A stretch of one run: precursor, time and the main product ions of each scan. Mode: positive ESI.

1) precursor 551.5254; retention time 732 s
peakList = [
    (145.957, 29),
    (147.998, 32),
    (226.952, 39),
    (254.283, 30),
    (256.258, 56),
    (282.316, 35),
    (481.259, 47),
    (500.383, 32),
    (503.259, 32),
    (508.544, 76),
    (509.551, 100),
    (548.579, 37),
    (549.345, 52),
    (549.380, 35)
]

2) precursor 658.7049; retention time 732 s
peakList = [
    (133.064, 17),
    (161.057, 23),
    (179.068, 24),
    (207.064, 36),
    (225.076, 100),
    (226.081, 30),
    (377.192, 31),
    (437.217, 21),
    (489.319, 66),
    (490.325, 31),
    (549.337, 34),
    (601.439, 62),
    (602.449, 22),
    (656.493, 26)
]

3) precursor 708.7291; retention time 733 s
peakList = [
    (226.952, 10),
    (363.171, 7),
    (439.201, 35),
    (440.206, 10),
    (495.265, 100),
    (496.268, 30),
    (497.270, 5),
    (551.328, 71),
    (552.331, 27),
    (607.390, 21),
    (608.393, 9),
    (663.453, 76),
    (664.458, 28),
    (665.458, 11)
]

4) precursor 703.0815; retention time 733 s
peakList = [
    (158.964, 61),
    (226.952, 80),
    (362.927, 30),
    (401.935, 13),
    (430.914, 100),
    (439.205, 24),
    (495.264, 48),
    (498.905, 39),
    (551.332, 33),
    (566.887, 43),
    (591.380, 16),
    (634.850, 12),
    (663.455, 59),
    (701.405, 18)
]

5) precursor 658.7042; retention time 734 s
peakList = [
    (179.072, 37),
    (180.074, 34),
    (189.061, 36),
    (190.064, 32),
    (207.067, 52),
    (225.076, 100),
    (377.192, 61),
    (439.201, 39),
    (489.318, 94),
    (495.268, 83),
    (549.339, 58),
    (601.445, 63),
    (607.382, 43),
    (656.485, 42)
]

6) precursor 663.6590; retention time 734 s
peakList = [
    (158.964, 11),
    (207.065, 13),
    (225.077, 20),
    (226.952, 10),
    (383.140, 11),
    (439.203, 32),
    (440.209, 12),
    (489.317, 10),
    (495.266, 34),
    (496.266, 18),
    (551.330, 12),
    (601.442, 10),
    (607.388, 18),
    (661.465, 100)
]

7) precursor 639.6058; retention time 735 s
peakList = [
    (216.917, 43),
    (226.954, 81),
    (235.922, 52),
    (262.099, 43),
    (283.260, 96),
    (307.068, 42),
    (309.274, 65),
    (310.277, 42),
    (336.926, 42),
    (363.936, 46),
    (504.943, 43),
    (569.310, 45),
    (574.755, 49),
    (637.411, 100)
]

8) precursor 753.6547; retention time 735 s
peakList = [
    (94.063, 14),
    (226.953, 24),
    (419.254, 7),
    (645.414, 5),
    (685.434, 100),
    (686.439, 38),
    (686.530, 6),
    (687.442, 6),
    (688.442, 9),
    (709.388, 8),
    (711.374, 6),
    (712.404, 8),
    (750.573, 7),
    (751.537, 7)
]

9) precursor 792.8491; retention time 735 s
peakList = [
    (122.103, 10),
    (130.159, 100),
    (136.112, 57),
    (226.952, 14),
    (269.991, 8),
    (363.944, 10),
    (463.276, 14),
    (463.775, 10),
    (494.570, 8),
    (649.299, 9),
    (653.555, 8),
    (663.448, 9),
    (685.424, 23),
    (727.457, 9)
]

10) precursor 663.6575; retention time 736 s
peakList = [
    (225.076, 22),
    (226.951, 30),
    (362.926, 16),
    (383.139, 20),
    (384.145, 15),
    (430.911, 17),
    (439.201, 48),
    (495.264, 97),
    (496.270, 47),
    (551.324, 35),
    (552.332, 15),
    (607.388, 52),
    (608.393, 33),
    (661.463, 100)
]

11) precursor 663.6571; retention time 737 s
peakList = [
    (225.078, 17),
    (226.951, 17),
    (383.138, 26),
    (384.140, 19),
    (439.205, 86),
    (440.206, 29),
    (495.264, 95),
    (496.268, 45),
    (497.267, 18),
    (551.331, 29),
    (607.388, 70),
    (608.391, 21),
    (661.358, 14),
    (661.463, 100)
]

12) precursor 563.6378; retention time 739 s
peakList = [
    (60.904, 15),
    (158.964, 43),
    (226.954, 100),
    (282.316, 30),
    (294.937, 42),
    (362.927, 94),
    (430.915, 48),
    (498.896, 14),
    (506.581, 16),
    (508.558, 14),
    (560.954, 14),
    (561.324, 22),
    (561.405, 76),
    (561.606, 90)
]

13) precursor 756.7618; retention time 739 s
peakList = [
    (94.065, 54),
    (226.954, 50),
    (311.930, 24),
    (320.150, 47),
    (522.594, 26),
    (584.391, 43),
    (644.409, 23),
    (685.439, 100),
    (686.435, 72),
    (687.443, 24),
    (696.518, 28),
    (697.518, 40),
    (753.431, 26),
    (754.427, 25)
]

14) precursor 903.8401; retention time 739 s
peakList = [
    (226.953, 100),
    (241.067, 21),
    (245.096, 19),
    (362.929, 33),
    (430.916, 33),
    (538.259, 48),
    (539.258, 26),
    (565.245, 43),
    (566.244, 24),
    (625.258, 32),
    (626.265, 27),
    (634.883, 32),
    (770.855, 19),
    (799.546, 18)
]

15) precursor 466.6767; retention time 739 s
peakList = [
    (129.988, 36),
    (158.965, 38),
    (226.949, 100),
    (265.963, 86),
    (266.066, 41),
    (329.250, 31),
    (355.194, 33),
    (404.219, 35),
    (422.470, 33),
    (463.265, 32),
    (464.176, 32),
    (464.214, 32),
    (464.270, 37),
    (464.306, 40)
]

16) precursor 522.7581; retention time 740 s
peakList = [
    (240.265, 33),
    (270.312, 100),
    (271.319, 36),
    (312.331, 47),
    (320.869, 37),
    (331.828, 31),
    (340.363, 33),
    (437.099, 30),
    (439.169, 31),
    (487.677, 32),
    (519.301, 31),
    (519.558, 54),
    (520.570, 100),
    (521.245, 36)
]

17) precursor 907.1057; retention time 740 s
peakList = [
    (226.950, 100),
    (245.099, 19),
    (362.928, 22),
    (430.915, 20),
    (565.246, 36),
    (566.249, 17),
    (581.277, 22),
    (606.257, 16),
    (634.862, 20),
    (702.863, 33),
    (770.848, 33),
    (903.560, 48),
    (904.562, 46),
    (905.565, 32)
]

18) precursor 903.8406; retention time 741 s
peakList = [
    (226.951, 100),
    (430.909, 26),
    (538.252, 52),
    (565.250, 33),
    (566.893, 19),
    (581.291, 19),
    (623.294, 16),
    (625.266, 23),
    (626.267, 20),
    (634.879, 24),
    (702.864, 19),
    (770.862, 21),
    (886.544, 18),
    (899.808, 18)
]

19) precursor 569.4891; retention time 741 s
peakList = [
    (158.962, 17),
    (226.953, 100),
    (243.297, 12),
    (248.085, 13),
    (265.960, 29),
    (282.317, 16),
    (294.938, 16),
    (362.927, 84),
    (430.910, 33),
    (432.920, 15),
    (530.525, 15),
    (551.595, 12),
    (566.619, 34),
    (567.617, 13)
]

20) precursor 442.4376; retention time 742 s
peakList = [
    (199.100, 45),
    (218.079, 66),
    (226.953, 100),
    (244.127, 48),
    (263.147, 70),
    (283.196, 55),
    (341.190, 47),
    (348.160, 46),
    (373.114, 47),
    (373.152, 52),
    (373.256, 53),
    (439.202, 53),
    (439.255, 47),
    (440.755, 48)
]

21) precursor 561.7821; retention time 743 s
peakList = [
    (158.958, 47),
    (226.952, 81),
    (227.196, 47),
    (282.318, 78),
    (283.327, 52),
    (284.305, 50),
    (292.952, 45),
    (294.941, 44),
    (413.013, 51),
    (430.902, 44),
    (489.366, 46),
    (526.311, 50),
    (529.310, 54),
    (559.372, 100)
]

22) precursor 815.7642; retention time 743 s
peakList = [
    (81.982, 13),
    (90.977, 15),
    (106.956, 17),
    (150.127, 100),
    (151.132, 37),
    (158.964, 16),
    (226.953, 22),
    (260.137, 13),
    (306.144, 15),
    (447.907, 16),
    (497.374, 15),
    (665.772, 16),
    (719.856, 13),
    (813.458, 17)
]

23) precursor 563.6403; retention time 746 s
peakList = [
    (158.965, 19),
    (159.964, 17),
    (226.952, 94),
    (282.318, 16),
    (294.941, 21),
    (309.240, 57),
    (310.240, 15),
    (362.929, 96),
    (430.912, 50),
    (498.902, 14),
    (510.559, 16),
    (561.340, 16),
    (561.398, 16),
    (561.606, 100)
]

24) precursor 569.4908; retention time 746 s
peakList = [
    (158.966, 51),
    (226.953, 100),
    (228.000, 14),
    (282.314, 18),
    (294.937, 39),
    (294.971, 12),
    (295.948, 14),
    (362.927, 82),
    (430.911, 34),
    (510.559, 17),
    (530.527, 43),
    (531.530, 14),
    (566.620, 39),
    (567.434, 12)
]

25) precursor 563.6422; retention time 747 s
peakList = [
    (90.978, 13),
    (157.996, 12),
    (158.965, 33),
    (173.080, 13),
    (226.952, 100),
    (282.315, 29),
    (294.942, 24),
    (309.239, 16),
    (362.927, 63),
    (430.914, 45),
    (431.918, 12),
    (510.558, 11),
    (561.391, 32),
    (561.613, 56)
]

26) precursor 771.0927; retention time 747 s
peakList = [
    (158.965, 23),
    (209.197, 7),
    (226.951, 100),
    (285.856, 7),
    (362.928, 19),
    (430.913, 27),
    (431.911, 19),
    (495.590, 8),
    (498.905, 52),
    (566.881, 29),
    (567.903, 15),
    (622.852, 9),
    (634.881, 28),
    (702.853, 15)
]

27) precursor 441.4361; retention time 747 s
peakList = [
    (154.086, 44),
    (156.068, 40),
    (156.138, 40),
    (161.100, 47),
    (183.074, 46),
    (261.064, 44),
    (273.163, 52),
    (371.168, 41),
    (372.244, 41),
    (438.247, 100),
    (439.235, 53),
    (439.271, 44),
    (439.301, 41),
    (439.522, 39)
]

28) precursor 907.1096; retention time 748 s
peakList = [
    (158.965, 23),
    (226.952, 100),
    (294.941, 7),
    (362.929, 23),
    (430.914, 12),
    (465.236, 7),
    (494.566, 12),
    (498.899, 9),
    (566.893, 8),
    (634.870, 28),
    (702.860, 15),
    (770.851, 18),
    (903.568, 13),
    (904.568, 8)
]

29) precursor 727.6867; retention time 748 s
peakList = [
    (226.948, 27),
    (256.273, 16),
    (325.059, 20),
    (339.984, 14),
    (369.891, 13),
    (430.917, 16),
    (522.591, 14),
    (590.814, 18),
    (657.372, 13),
    (661.393, 14),
    (685.436, 100),
    (686.437, 68),
    (687.434, 34),
    (725.400, 16)
]

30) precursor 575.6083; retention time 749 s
peakList = [
    (166.095, 69),
    (226.951, 97),
    (243.116, 65),
    (287.173, 59),
    (309.171, 59),
    (351.178, 70),
    (352.179, 83),
    (371.158, 87),
    (441.290, 55),
    (450.193, 56),
    (569.321, 56),
    (572.811, 65),
    (573.332, 100),
    (573.482, 65)
]

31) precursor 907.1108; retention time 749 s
peakList = [
    (226.951, 100),
    (294.938, 25),
    (362.926, 86),
    (430.911, 61),
    (498.903, 25),
    (566.891, 25),
    (634.870, 18),
    (651.847, 16),
    (702.859, 24),
    (770.852, 69),
    (837.482, 17),
    (838.841, 16),
    (903.562, 25),
    (905.567, 16)
]

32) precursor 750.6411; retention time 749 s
peakList = [
    (226.953, 18),
    (265.960, 6),
    (272.204, 6),
    (294.935, 7),
    (300.901, 6),
    (430.914, 8),
    (446.325, 6),
    (693.351, 6),
    (709.377, 100),
    (710.383, 43),
    (711.378, 50),
    (712.385, 14),
    (746.848, 7),
    (747.853, 11)
]

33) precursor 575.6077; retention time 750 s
peakList = [
    (129.989, 60),
    (226.951, 70),
    (227.951, 52),
    (306.899, 58),
    (350.189, 55),
    (351.183, 54),
    (362.918, 56),
    (463.306, 100),
    (465.308, 76),
    (479.881, 55),
    (511.511, 51),
    (573.341, 58),
    (573.435, 58),
    (573.841, 85)
]

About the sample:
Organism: Cyanobacteria
Acquired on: maXis
Preparation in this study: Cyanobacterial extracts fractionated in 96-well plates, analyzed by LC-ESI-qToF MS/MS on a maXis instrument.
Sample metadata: method: LC-ESI-qToF MS/MS, maXis
Title: Cyanobacteria
Repository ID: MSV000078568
